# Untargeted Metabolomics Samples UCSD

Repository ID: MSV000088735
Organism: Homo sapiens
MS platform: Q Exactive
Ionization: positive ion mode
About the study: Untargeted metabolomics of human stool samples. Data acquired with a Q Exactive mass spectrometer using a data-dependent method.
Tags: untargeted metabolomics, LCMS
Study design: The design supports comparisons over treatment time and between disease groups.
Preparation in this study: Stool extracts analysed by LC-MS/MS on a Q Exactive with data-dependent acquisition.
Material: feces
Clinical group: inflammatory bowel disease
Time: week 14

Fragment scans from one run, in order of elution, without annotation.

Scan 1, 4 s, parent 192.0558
Ion m/z	Relative
87.092	58
107.960	59
149.014	148
151.029	1000
152.032	45
153.027	159
167.024	104
169.040	592
171.038	88
179.035	103

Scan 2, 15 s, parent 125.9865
Ion m/z	Relative
56.965	64
81.045	133
84.960	1000
102.970	106
108.011	344

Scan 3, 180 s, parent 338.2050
Ion m/z	Relative
60.017	46
67.983	55
75.027	61
86.097	70
86.898	45
95.092	62
99.044	53
115.953	58
120.062	55
124.076	94
164.071	176
182.082	169
267.788	57
321.348	58
325.134	63
338.205	1000

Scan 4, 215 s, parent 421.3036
Ion m/z	Relative
57.034	65
59.991	60
80.948	103
81.070	99
85.924	69
90.977	100
91.891	160
95.086	139
235.047	78
294.070	81
421.303	1000

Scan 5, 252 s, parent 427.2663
Ion m/z	Relative
59.981	54
91.891	78
91.956	49
95.086	74
107.086	72
109.101	75
130.868	61
191.118	70
220.922	60
238.927	62
239.786	57
337.253	75
343.809	59
351.692	55
355.261	118
355.888	70
356.265	67
407.799	65
427.267	1000

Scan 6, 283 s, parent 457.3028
Ion m/z	Relative
64.978	24
69.070	33
84.004	22
93.070	45
95.085	68
107.086	31
140.084	26
147.117	27
159.117	32
165.091	41
167.070	81
278.968	28
397.903	31
401.246	28
457.302	1000

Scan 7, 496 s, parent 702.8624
Ion m/z	Relative
90.977	473
158.964	654
226.951	1000
362.926	121

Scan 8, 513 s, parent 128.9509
Ion m/z	Relative
77.999	338
86.006	61
87.004	1000
96.009	43
111.968	43
113.964	603

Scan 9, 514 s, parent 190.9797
Ion m/z	Relative
59.050	45
82.014	41
100.024	71
103.956	57
105.963	627
107.960	127
110.009	244
120.949	41
121.966	268
123.965	222
128.019	1000
146.030	92
146.096	59
148.977	53
149.953	198
151.035	70
166.988	48
167.963	66

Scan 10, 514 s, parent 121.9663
Ion m/z	Relative
56.965	232
61.008	43
62.929	102
70.013	485
79.018	1000
88.023	255
121.966	147

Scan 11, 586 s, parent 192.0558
Ion m/z	Relative
59.050	75
100.025	47
105.954	43
105.963	71
107.960	181
110.009	96
123.965	146
128.019	371
141.971	52
149.014	77
151.029	1000
151.950	58
152.033	57
153.028	167
167.024	107
169.040	594
170.006	66
170.974	81
171.038	113
179.035	81
192.056	55
